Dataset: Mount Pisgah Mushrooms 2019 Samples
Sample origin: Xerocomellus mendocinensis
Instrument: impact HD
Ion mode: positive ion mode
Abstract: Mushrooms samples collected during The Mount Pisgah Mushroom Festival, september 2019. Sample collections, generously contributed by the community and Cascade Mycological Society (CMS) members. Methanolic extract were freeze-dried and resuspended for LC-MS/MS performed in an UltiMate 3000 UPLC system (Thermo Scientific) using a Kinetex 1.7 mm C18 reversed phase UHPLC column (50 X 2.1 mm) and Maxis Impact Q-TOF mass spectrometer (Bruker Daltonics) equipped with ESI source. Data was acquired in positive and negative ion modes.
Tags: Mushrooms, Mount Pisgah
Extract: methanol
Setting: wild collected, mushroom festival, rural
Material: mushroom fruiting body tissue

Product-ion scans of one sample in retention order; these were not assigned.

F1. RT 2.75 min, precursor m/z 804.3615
m/z 252.0271 / 22; 253.0467 / 14; 254.0532 / 27; 255.0621 / 17; 256.0612 / 15; 286.0599 / 35; 297.0272 / 20; 382.1235 / 23; 400.1339 / 19; 410.1177 / 29; 411.1019 / 17; 428.1298 / 57; 429.1297 / 21; 496.1914 / 19; 512.2128 / 17; 514.2046 / 160; 515.2070 / 50; 524.1889 / 38; 525.1712 / 29; 526.1873 / 13; 540.2048 / 63; 541.2101 / 21; 542.2009 / 999; 543.2034 / 296; 544.2072 / 55; 558.2228 / 14; 560.2123 / 77; 561.2133 / 24; 655.2604 / 12; 672.2772 / 12; 690.2894 / 51; 786.3512 / 49; 787.3499 / 25; 788.3493 / 12; 802.3680 / 45; 804.3618 / 487.

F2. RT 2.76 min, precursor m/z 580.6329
m/z 70.0322 / 265; 84.0508 / 106; 86.0658 / 220; 125.0449 / 136; 129.0768 / 599; 157.0529 / 131; 159.0690 / 999; 160.0735 / 127; 183.1283 / 576; 199.0865 / 97; 211.1256 / 805; 212.1310 / 96; 228.0959 / 359; 244.1137 / 115; 256.0929 / 504; 256.1291 / 360; 257.1816 / 179; 261.1407 / 430; 284.1259 / 667; 285.1278 / 131; 298.1411 / 159; 313.1543 / 405; 314.1549 / 99; 315.1713 / 113; 385.1424 / 279; 389.2442 / 230; 397.2145 / 326; 412.2277 / 167; 454.1667 / 196; 470.2164 / 91; 472.1782 / 322; 553.2349 / 127; 556.2863 / 89; 571.2472 / 169; 573.3115 / 387; 574.3151 / 176.

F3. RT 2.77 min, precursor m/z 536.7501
m/z 70.0320 / 213; 86.0667 / 274; 112.0597 / 144; 116.0443 / 224; 129.0762 / 350; 130.0726 / 433; 157.1111 / 418; 159.0679 / 155; 173.0702 / 194; 183.1299 / 128; 185.0493 / 146; 185.1100 / 149; 187.0494 / 141; 193.0439 / 154; 212.0850 / 173; 213.1051 / 494; 217.0623 / 171; 222.1103 / 309; 280.1120 / 222; 284.1237 / 234; 294.0993 / 132; 313.1422 / 153; 314.1487 / 999; 315.1523 / 277; 337.1431 / 209; 410.1936 / 131; 420.1767 / 259; 425.2343 / 156; 438.1921 / 181; 439.2035 / 224; 443.2470 / 175; 505.2055 / 490; 527.7466 / 610; 528.2469 / 575; 528.7466 / 230; 536.7506 / 558.

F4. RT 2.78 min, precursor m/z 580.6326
m/z 70.0328 / 163; 84.0498 / 168; 86.0666 / 117; 129.0762 / 517; 130.0403 / 111; 157.0527 / 138; 159.0690 / 999; 160.0726 / 124; 183.1288 / 427; 184.1311 / 118; 211.1256 / 769; 212.1295 / 118; 228.0951 / 364; 244.1159 / 88; 256.0934 / 374; 256.1307 / 293; 257.0960 / 92; 257.1813 / 151; 261.1406 / 398; 284.1263 / 488; 285.1273 / 150; 298.1401 / 107; 313.1558 / 272; 315.1702 / 116; 385.1419 / 197; 389.2429 / 193; 397.2148 / 270; 412.2277 / 210; 454.1676 / 235; 472.1774 / 234; 543.2548 / 89; 556.2890 / 134; 573.3134 / 275; 574.3161 / 131; 577.2292 / 111; 578.2403 / 94.

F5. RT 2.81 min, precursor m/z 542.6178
m/z 70.0323 / 471; 72.0481 / 186; 84.0507 / 225; 86.0659 / 213; 125.0451 / 150; 129.0762 / 624; 130.0397 / 173; 147.0886 / 130; 157.0537 / 289; 159.0691 / 983; 160.0727 / 155; 171.0901 / 180; 183.1289 / 390; 199.0882 / 155; 202.0792 / 145; 211.1253 / 508; 228.0965 / 463; 256.0923 / 554; 256.1295 / 482; 275.1926 / 336; 284.1255 / 533; 285.1289 / 124; 298.1420 / 121; 313.1532 / 629; 314.1555 / 153; 385.1415 / 293; 397.2150 / 302; 412.2249 / 138; 442.2386 / 312; 454.1664 / 298; 455.1717 / 125; 459.2645 / 999; 460.2678 / 274; 461.2813 / 175; 470.2164 / 140; 472.1790 / 345.

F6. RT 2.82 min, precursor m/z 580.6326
m/z 70.0330 / 212; 86.0654 / 158; 125.0454 / 148; 126.0292 / 109; 129.0767 / 579; 157.0537 / 136; 159.0685 / 999; 160.0722 / 145; 183.1276 / 478; 211.1242 / 680; 212.1291 / 107; 228.0960 / 281; 229.1011 / 92; 244.1134 / 134; 256.0930 / 583; 256.1295 / 378; 257.1816 / 190; 261.1415 / 304; 284.1252 / 572; 285.1270 / 114; 313.1546 / 313; 314.1586 / 99; 315.1702 / 125; 385.1425 / 273; 389.2430 / 255; 397.2173 / 306; 398.2220 / 138; 412.2260 / 153; 454.1713 / 152; 472.1769 / 220; 541.2500 / 92; 553.2381 / 113; 556.2831 / 97; 571.2563 / 100; 573.3124 / 389; 574.3183 / 128.

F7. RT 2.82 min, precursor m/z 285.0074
m/z 86.0663 / 46; 92.0201 / 726; 95.0315 / 31; 105.0422 / 498; 106.0456 / 63; 108.0162 / 999; 109.0204 / 40; 110.0311 / 46; 128.0098 / 34; 129.0772 / 43; 129.9918 / 45; 130.0414 / 41; 131.9868 / 29; 135.0305 / 30; 141.0764 / 145; 144.0565 / 338; 155.9886 / 851; 156.9911 / 36; 157.0434 / 30; 157.9847 / 61; 160.0571 / 28; 168.0583 / 41; 170.0757 / 39; 172.0374 / 35; 179.1349 / 34; 184.0539 / 28; 194.0760 / 40; 207.1324 / 79; 217.0913 / 30; 238.1198 / 41; 241.0809 / 185; 242.0836 / 42; 265.1754 / 122; 266.1243 / 68; 266.1740 / 82; 283.1822 / 107.

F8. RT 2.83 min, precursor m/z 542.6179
m/z 70.0334 / 318; 72.0491 / 190; 74.0265 / 103; 84.0506 / 130; 86.0657 / 214; 125.0455 / 139; 129.0770 / 389; 157.0543 / 239; 159.0688 / 999; 160.0725 / 167; 170.0377 / 119; 171.0911 / 184; 183.1290 / 396; 199.0886 / 183; 201.1038 / 115; 202.0797 / 166; 211.1250 / 493; 228.0957 / 580; 256.0919 / 511; 256.1292 / 311; 275.1958 / 338; 284.1256 / 585; 285.1256 / 143; 298.1409 / 153; 313.1541 / 496; 314.1563 / 109; 315.1716 / 118; 385.1428 / 208; 397.2135 / 237; 442.2399 / 295; 454.1679 / 252; 459.2665 / 704; 460.2675 / 244; 461.2776 / 142; 470.2126 / 136; 472.1776 / 321.

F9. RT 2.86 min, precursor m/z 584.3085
m/z 70.0322 / 249; 84.0501 / 100; 86.0654 / 143; 125.0456 / 159; 129.0765 / 509; 157.0535 / 130; 159.0690 / 999; 160.0732 / 122; 183.1286 / 588; 187.0872 / 125; 211.1257 / 923; 212.1282 / 131; 228.0955 / 388; 229.1004 / 92; 244.1095 / 99; 256.0923 / 394; 256.1290 / 370; 257.1331 / 92; 257.1813 / 181; 261.1416 / 280; 284.1258 / 734; 285.1291 / 200; 298.1426 / 123; 313.1536 / 243; 315.1702 / 145; 385.1414 / 235; 389.2414 / 216; 397.2154 / 364; 398.2183 / 136; 412.2264 / 199; 454.1668 / 175; 472.1786 / 441; 473.1833 / 100; 569.2330 / 101; 573.3144 / 203; 574.3127 / 114.

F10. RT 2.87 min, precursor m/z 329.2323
m/z 70.0307 / 10; 83.0281 / 7; 95.0300 / 24; 105.0413 / 38; 110.0422 / 8; 111.0277 / 110; 112.0328 / 8; 121.0396 / 9; 123.0298 / 11; 125.0468 / 16; 130.0405 / 8; 139.0999 / 11; 141.0424 / 24; 144.0561 / 28; 151.0999 / 20; 153.0433 / 77; 154.0458 / 8; 167.0948 / 12; 171.0561 / 12; 179.0956 / 13; 181.1128 / 189; 182.1191 / 47; 196.1314 / 9; 207.1671 / 9; 211.1249 / 92; 223.1262 / 66; 224.1305 / 9; 225.0734 / 8; 241.1381 / 33; 247.0874 / 7; 251.1970 / 10; 259.1499 / 199; 260.0378 / 8; 260.1533 / 13; 311.1652 / 14; 329.2320 / 999.

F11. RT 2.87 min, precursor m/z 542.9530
m/z 70.0330 / 201; 84.0502 / 146; 86.0654 / 355; 129.0761 / 599; 130.0388 / 236; 136.0519 / 138; 147.0892 / 173; 157.0534 / 211; 159.0691 / 944; 160.0725 / 178; 170.0390 / 153; 183.1285 / 432; 199.0896 / 180; 202.0758 / 158; 211.1261 / 538; 215.1202 / 150; 228.0966 / 500; 256.0915 / 526; 256.1295 / 451; 257.0974 / 182; 275.1937 / 385; 284.1250 / 587; 285.1333 / 172; 298.1461 / 148; 313.1539 / 658; 314.1544 / 165; 331.1671 / 148; 385.1437 / 308; 397.2144 / 329; 412.2276 / 167; 442.2354 / 315; 454.1654 / 273; 459.2668 / 999; 460.2712 / 287; 472.1789 / 295; 540.2680 / 159.

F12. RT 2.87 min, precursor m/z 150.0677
m/z 77.0066 / 216; 78.0120 / 14; 79.0228 / 243; 80.0257 / 15; 95.0192 / 89; 103.0258 / 410; 104.0304 / 52; 105.0169 / 136; 105.0419 / 999; 106.0454 / 94.

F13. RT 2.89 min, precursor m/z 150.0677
m/z 77.0067 / 240; 78.0107 / 13; 79.0229 / 240; 80.0254 / 22; 93.0275 / 12; 95.0195 / 142; 102.0186 / 14; 103.0258 / 503; 104.0313 / 43; 105.0162 / 159; 105.0419 / 999; 106.0200 / 13; 106.0451 / 120.

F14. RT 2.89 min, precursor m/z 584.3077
m/z 70.0328 / 370; 84.0502 / 125; 86.0665 / 220; 129.0772 / 435; 130.0395 / 96; 157.0517 / 193; 159.0687 / 999; 160.0710 / 125; 183.1284 / 652; 184.1315 / 98; 185.0740 / 95; 211.1255 / 777; 212.1293 / 128; 213.1038 / 162; 228.0943 / 418; 229.1003 / 161; 256.0938 / 468; 256.1287 / 361; 257.1811 / 151; 261.1405 / 320; 284.1256 / 610; 285.1267 / 125; 298.1449 / 159; 313.1529 / 315; 314.1563 / 97; 315.1683 / 162; 342.2287 / 271; 385.1422 / 238; 389.2446 / 123; 397.2145 / 285; 412.2260 / 180; 454.1680 / 194; 472.1780 / 368; 473.1795 / 112; 573.3136 / 220; 574.3181 / 121.

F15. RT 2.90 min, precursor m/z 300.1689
m/z 70.0325 / 149; 95.0300 / 77; 105.0430 / 352; 110.0419 / 120; 111.0261 / 247; 111.0648 / 60; 112.0614 / 61; 120.0540 / 105; 123.0293 / 247; 140.0809 / 54; 141.0411 / 254; 142.0478 / 68; 144.0214 / 64; 144.0569 / 999; 145.0575 / 65; 151.0628 / 61; 155.0580 / 265; 156.0617 / 84; 163.0452 / 64; 165.1174 / 99; 166.0751 / 54; 170.0511 / 75; 172.0310 / 62; 180.0145 / 61; 181.1131 / 669; 182.1171 / 233; 185.0767 / 63; 193.1158 / 116; 209.0675 / 54; 211.1254 / 662; 212.1277 / 76; 221.0870 / 111; 228.0944 / 55; 229.1389 / 382; 230.1405 / 98; 298.1471 / 84.

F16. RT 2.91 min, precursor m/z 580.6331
m/z 70.0333 / 408; 72.0477 / 185; 84.0520 / 128; 86.0672 / 162; 129.0763 / 656; 136.0514 / 124; 159.0691 / 999; 183.1282 / 497; 185.0781 / 251; 187.0874 / 133; 211.1266 / 688; 212.1283 / 162; 213.1046 / 188; 228.0955 / 296; 229.1006 / 159; 256.0939 / 268; 256.1285 / 276; 257.1841 / 250; 261.1404 / 212; 263.0908 / 208; 284.1268 / 520; 298.1402 / 173; 313.1509 / 335; 385.1436 / 227; 397.2159 / 432; 412.2285 / 161; 453.2254 / 469; 454.1655 / 243; 454.2240 / 244; 472.1854 / 289; 536.2659 / 156; 553.2412 / 177; 564.2607 / 231; 565.2629 / 148; 573.3117 / 240; 574.3193 / 160.

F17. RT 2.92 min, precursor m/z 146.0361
m/z 60.9544 / 15; 62.9522 / 20; 65.0053 / 38; 88.9634 / 17; 89.0094 / 31; 90.0152 / 49; 91.0246 / 999; 92.0278 / 34; 96.9801 / 12; 104.0221 / 14; 105.9784 / 15; 115.0289 / 35; 116.0257 / 12; 117.0304 / 613; 118.0377 / 597; 118.9817 / 14; 119.0418 / 95; 121.9929 / 18; 123.9880 / 26; 144.0262 / 14; 144.0576 / 34; 146.0336 / 19.

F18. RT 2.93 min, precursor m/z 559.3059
m/z 70.0334 / 158; 84.0505 / 63; 86.0661 / 667; 110.0437 / 76; 120.0539 / 67; 129.0789 / 101; 130.0241 / 271; 136.0503 / 66; 144.0566 / 54; 147.0530 / 370; 169.0773 / 62; 170.0246 / 99; 183.1287 / 101; 185.0782 / 118; 187.0512 / 314; 197.1079 / 173; 198.1094 / 66; 199.1626 / 62; 204.0804 / 397; 213.1021 / 97; 215.1198 / 57; 225.1056 / 999; 226.1060 / 77; 243.1175 / 618; 292.1548 / 100; 300.1665 / 100; 310.1615 / 92; 317.1680 / 177; 340.6836 / 67; 348.6959 / 69; 356.2083 / 153; 397.2238 / 84; 397.7244 / 78; 405.2437 / 82; 407.2125 / 57; 502.2987 / 124.

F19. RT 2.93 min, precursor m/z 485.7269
m/z 70.0342 / 137; 86.0654 / 185; 120.0539 / 152; 141.0782 / 143; 155.0599 / 186; 159.0665 / 193; 173.0748 / 115; 183.1031 / 282; 183.1296 / 212; 184.0947 / 135; 185.0803 / 196; 193.0436 / 139; 195.0925 / 393; 212.0838 / 303; 223.0912 / 161; 229.1369 / 151; 236.1278 / 132; 239.0981 / 120; 264.1189 / 125; 280.1154 / 404; 282.1434 / 166; 295.1256 / 331; 313.1380 / 145; 324.1388 / 117; 341.1986 / 999; 342.1991 / 176; 350.1474 / 186; 366.1898 / 123; 367.1817 / 262; 384.1770 / 120; 420.1825 / 174; 438.2560 / 281; 439.2487 / 187; 466.2498 / 632; 467.2552 / 215; 483.2733 / 139.

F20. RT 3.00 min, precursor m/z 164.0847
m/z 77.0088 / 107; 79.0223 / 298; 84.9299 / 32; 95.0206 / 63; 103.0252 / 239; 104.0286 / 54; 105.0169 / 70; 105.0420 / 999; 106.0459 / 77; 118.0447 / 29; 120.0547 / 68.

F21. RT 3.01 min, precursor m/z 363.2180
m/z 79.0233 / 5; 81.0136 / 6; 86.0661 / 5; 103.0247 / 6; 105.0418 / 231; 106.0455 / 13; 111.0277 / 27; 111.0767 / 6; 144.0565 / 12; 153.0425 / 21; 167.0945 / 8; 181.1123 / 58; 182.1154 / 8; 185.0780 / 5; 211.1264 / 14; 215.1002 / 65; 216.1079 / 18; 223.1252 / 20; 231.1317 / 23; 243.1701 / 6; 245.1125 / 18; 257.1134 / 28; 258.1146 / 5; 272.1719 / 5; 275.1266 / 8; 285.1845 / 22; 293.1367 / 54; 294.1368 / 6; 315.1917 / 7; 363.2182 / 999.

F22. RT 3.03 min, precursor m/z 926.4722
m/z 159.0675 / 56; 256.1306 / 154; 261.1411 / 109; 284.1259 / 281; 313.1541 / 200; 314.1555 / 42; 322.1649 / 157; 441.2541 / 92; 442.2199 / 113; 470.2108 / 90; 480.2580 / 119; 508.2515 / 118; 541.2534 / 61; 556.2821 / 78; 557.2896 / 46; 573.3128 / 999; 574.3160 / 238; 575.3195 / 73; 666.3438 / 78; 670.2966 / 82; 670.3694 / 243; 671.3714 / 80; 672.3419 / 162; 672.8415 / 99; 694.3361 / 137; 695.3478 / 46; 765.3699 / 98; 766.3878 / 50; 813.9146 / 145; 814.4120 / 130; 814.9182 / 77; 894.4220 / 60; 917.4634 / 80; 917.9587 / 41; 924.9571 / 48; 926.4740 / 789.

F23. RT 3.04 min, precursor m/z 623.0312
m/z 289.9317 / 50; 331.9422 / 64; 351.9482 / 75; 393.9620 / 164; 413.9688 / 106; 415.9641 / 123; 455.9828 / 147; 475.9901 / 156; 477.9849 / 337; 540.0039 / 845; 541.0042 / 96; 558.0149 / 281; 623.0312 / 999.

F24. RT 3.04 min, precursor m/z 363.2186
m/z 72.0488 / 11; 95.0313 / 10; 103.0247 / 17; 105.0416 / 284; 106.0455 / 30; 110.0443 / 11; 111.0282 / 9; 112.0586 / 9; 120.0540 / 18; 144.0559 / 21; 151.0135 / 9; 153.0456 / 19; 159.0637 / 23; 163.9777 / 12; 167.0966 / 11; 168.1004 / 13; 170.0393 / 18; 177.0157 / 9; 181.1131 / 109; 182.1171 / 13; 192.0358 / 9; 211.1272 / 29; 214.1110 / 9; 215.1019 / 10; 220.1278 / 13; 223.1257 / 49; 243.1711 / 12; 248.1004 / 11; 273.1886 / 9; 275.1095 / 13; 278.1199 / 11; 285.1841 / 31; 293.1356 / 16; 337.1952 / 11; 361.1395 / 10; 363.2181 / 999.

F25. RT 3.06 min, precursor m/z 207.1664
m/z 79.0237 / 17; 95.0290 / 40; 96.0394 / 32; 103.0277 / 20; 105.0172 / 20; 105.0415 / 215; 106.0476 / 23; 137.0822 / 981; 138.0852 / 62; 143.0495 / 27; 144.0570 / 141; 145.0602 / 18; 149.0831 / 28; 150.0904 / 12; 162.0672 / 12; 163.1009 / 12; 201.0944 / 12; 205.1503 / 35; 207.1665 / 999.

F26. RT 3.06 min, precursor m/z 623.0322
m/z 289.9293 / 70; 331.9435 / 91; 351.9489 / 45; 353.9445 / 46; 393.9616 / 115; 413.9695 / 114; 415.9655 / 133; 455.9821 / 148; 457.9754 / 61; 475.9887 / 160; 477.9839 / 312; 540.0031 / 826; 541.0027 / 98; 558.0160 / 252; 623.0315 / 999.

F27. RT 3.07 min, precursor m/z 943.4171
m/z 70.0311 / 48; 120.0534 / 32; 128.0576 / 111; 159.0509 / 26; 184.0876 / 26; 185.0489 / 51; 212.0825 / 26; 244.1146 / 56; 256.1159 / 37; 280.0942 / 53; 284.1271 / 94; 285.1268 / 33; 287.1306 / 31; 294.1042 / 50; 295.1019 / 27; 313.1428 / 54; 314.1486 / 256; 324.1202 / 26; 343.1447 / 31; 379.1651 / 46; 397.1649 / 28; 404.1635 / 26; 411.1769 / 35; 420.1834 / 31; 438.1819 / 41; 439.1993 / 50; 491.2166 / 27; 491.6676 / 29; 505.2024 / 345; 506.2066 / 59; 594.2622 / 32; 604.2803 / 29; 614.2863 / 29; 683.2441 / 27; 941.5162 / 27; 943.4177 / 999.

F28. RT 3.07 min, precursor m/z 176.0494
m/z 91.0232 / 34; 95.0211 / 38; 103.0251 / 182; 117.0301 / 32; 130.0401 / 999; 130.9775 / 41; 131.0434 / 81; 144.0578 / 116.

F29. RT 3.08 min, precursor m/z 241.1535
m/z 77.0067 / 9; 79.0225 / 28; 95.0282 / 6; 103.0261 / 37; 104.0290 / 5; 105.0418 / 474; 106.0453 / 27; 109.0477 / 9; 122.0587 / 5; 135.0668 / 6; 137.0826 / 227; 138.0860 / 16; 144.0569 / 6; 145.0517 / 5; 149.0839 / 54; 150.0917 / 77; 151.0961 / 8; 172.0658 / 14; 198.0465 / 12; 216.0589 / 8; 241.1534 / 999.

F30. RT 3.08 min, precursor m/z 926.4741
m/z 159.0688 / 58; 256.1297 / 172; 257.1326 / 57; 258.1066 / 56; 261.1398 / 107; 284.1277 / 269; 285.1268 / 55; 313.1560 / 184; 314.1550 / 56; 322.1646 / 184; 441.2529 / 160; 442.2165 / 113; 470.2154 / 93; 480.2610 / 107; 508.2518 / 149; 556.2851 / 67; 573.3137 / 999; 574.3170 / 361; 666.3372 / 58; 670.2990 / 97; 670.3708 / 209; 671.3038 / 65; 671.3729 / 78; 672.3448 / 121; 672.8469 / 114; 694.3428 / 237; 695.3411 / 69; 765.3742 / 102; 766.3751 / 59; 804.9025 / 64; 813.9122 / 120; 814.4093 / 125; 814.9163 / 82; 894.4210 / 58; 916.9683 / 67; 926.4714 / 876.

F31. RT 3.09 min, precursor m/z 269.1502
m/z 105.0414 / 68; 111.0269 / 21; 121.0467 / 16; 129.0409 / 22; 136.0360 / 39; 137.0424 / 16; 137.0795 / 25; 144.0581 / 16; 149.0797 / 20; 154.0433 / 46; 156.0580 / 265; 157.0574 / 23; 168.0790 / 15; 169.1118 / 23; 172.0545 / 58; 174.0626 / 18; 179.0713 / 17; 181.1090 / 58; 182.0385 / 72; 185.0748 / 30; 190.0738 / 22; 191.0175 / 17; 192.1195 / 15; 193.1124 / 18; 199.0673 / 999; 200.0712 / 98; 209.0331 / 21; 214.0888 / 21; 215.1004 / 68; 222.0903 / 15; 227.0430 / 19; 245.0535 / 32; 249.1452 / 25; 250.1823 / 15; 267.1923 / 37; 269.1494 / 160.

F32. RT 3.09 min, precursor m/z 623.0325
m/z 289.9310 / 59; 331.9433 / 78; 351.9506 / 64; 393.9637 / 142; 413.9703 / 94; 415.9651 / 109; 455.9838 / 116; 457.9758 / 60; 475.9889 / 187; 477.9836 / 328; 540.0033 / 816; 541.0040 / 79; 558.0157 / 250; 623.0315 / 999.

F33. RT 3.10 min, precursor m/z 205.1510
m/z 67.0214 / 23; 71.0523 / 11; 76.9757 / 10; 77.0056 / 10; 79.0232 / 33; 88.9761 / 121; 91.0239 / 13; 97.0714 / 15; 98.9980 / 12; 99.0499 / 11; 103.0252 / 39; 105.0167 / 11; 105.0419 / 434; 106.0456 / 30; 107.0600 / 19; 109.0379 / 13; 109.0730 / 99; 110.0789 / 23; 125.0718 / 11; 137.0826 / 290; 149.0832 / 67; 159.0612 / 999; 160.0641 / 118; 161.0572 / 39; 203.0442 / 22; 205.1524 / 165.

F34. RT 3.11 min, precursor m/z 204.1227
m/z 60.9785 / 13; 67.0215 / 49; 71.0523 / 33; 77.0065 / 15; 79.0219 / 41; 81.0379 / 20; 83.0560 / 16; 88.9749 / 188; 91.0262 / 14; 97.0719 / 52; 98.0681 / 15; 98.9970 / 31; 99.0520 / 53; 102.9924 / 28; 103.0252 / 38; 105.0163 / 12; 105.0418 / 295; 106.0451 / 26; 107.0572 / 30; 109.0734 / 129; 115.0315 / 13; 117.0350 / 11; 125.0702 / 10; 137.0828 / 49; 141.0480 / 16; 143.0484 / 15; 144.0568 / 109; 149.0833 / 11; 158.0944 / 13; 159.0609 / 999; 160.0649 / 60; 161.0579 / 21.

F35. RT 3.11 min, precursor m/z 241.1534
m/z 77.0061 / 11; 79.0228 / 24; 95.0307 / 11; 103.0266 / 50; 105.0153 / 12; 105.0418 / 457; 106.0444 / 31; 109.0468 / 8; 135.0664 / 7; 137.0529 / 9; 137.0825 / 235; 138.0855 / 17; 144.0564 / 10; 149.0831 / 52; 150.0913 / 83; 151.0944 / 14; 187.0624 / 8; 212.0605 / 6; 228.0598 / 8; 239.1470 / 7; 241.1534 / 999.

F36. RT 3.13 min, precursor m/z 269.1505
m/z 79.0247 / 13; 93.0407 / 13; 105.0413 / 20; 121.0386 / 18; 125.0817 / 15; 131.0613 / 11; 136.0373 / 21; 144.0569 / 71; 154.0419 / 48; 156.0578 / 152; 157.0646 / 20; 172.0540 / 54; 181.0548 / 12; 182.0398 / 69; 199.0328 / 26; 199.0674 / 999; 200.0694 / 106; 201.0742 / 19; 211.1042 / 11; 215.1016 / 23; 267.1944 / 19; 269.1500 / 302.

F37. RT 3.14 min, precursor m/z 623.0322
m/z 289.9299 / 45; 290.9150 / 38; 331.9425 / 76; 351.9543 / 51; 393.9625 / 177; 395.9584 / 48; 413.9695 / 103; 415.9643 / 99; 455.9823 / 146; 457.9767 / 42; 475.9891 / 161; 477.9845 / 331; 540.0030 / 796; 541.0027 / 75; 558.0139 / 283; 623.0318 / 999.

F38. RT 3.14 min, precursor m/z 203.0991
m/z 79.0212 / 30; 84.9283 / 17; 91.0277 / 20; 95.0570 / 21; 98.0697 / 36; 103.0251 / 18; 105.0421 / 175; 107.0558 / 20; 115.0281 / 18; 117.0419 / 153; 118.0485 / 20; 132.0497 / 17; 143.0487 / 187; 144.0566 / 999; 145.0573 / 67; 149.0839 / 37; 155.0376 / 81; 159.0611 / 20; 168.0638 / 18; 170.0552 / 17; 188.0193 / 35.

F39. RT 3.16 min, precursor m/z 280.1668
m/z 96.0370 / 12; 105.0422 / 52; 106.0401 / 18; 117.0428 / 35; 120.0544 / 11; 137.0825 / 999; 138.0857 / 77; 143.0476 / 45; 144.0563 / 956; 145.0586 / 68; 162.1057 / 27; 190.0529 / 12; 190.1024 / 97; 191.1050 / 13; 208.1167 / 34; 278.1972 / 88; 280.1668 / 239.

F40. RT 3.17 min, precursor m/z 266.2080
m/z 71.0535 / 58; 84.0135 / 65; 95.0309 / 44; 95.0577 / 48; 96.0149 / 62; 99.0275 / 35; 105.0415 / 67; 107.0213 / 31; 109.0378 / 35; 110.0367 / 34; 121.0462 / 32; 123.0640 / 31; 134.0724 / 111; 136.0353 / 125; 137.0228 / 155; 143.0384 / 47; 144.0230 / 38; 144.0560 / 140; 147.0276 / 31; 152.0838 / 862; 153.0866 / 41; 157.0555 / 32; 163.0304 / 31; 169.1118 / 999; 170.1148 / 121; 192.1151 / 40; 197.1069 / 37; 198.1129 / 31; 199.0719 / 46; 225.1100 / 39; 237.1093 / 581; 238.1164 / 561; 239.1198 / 47; 251.1254 / 66; 264.1179 / 31; 266.2067 / 283.
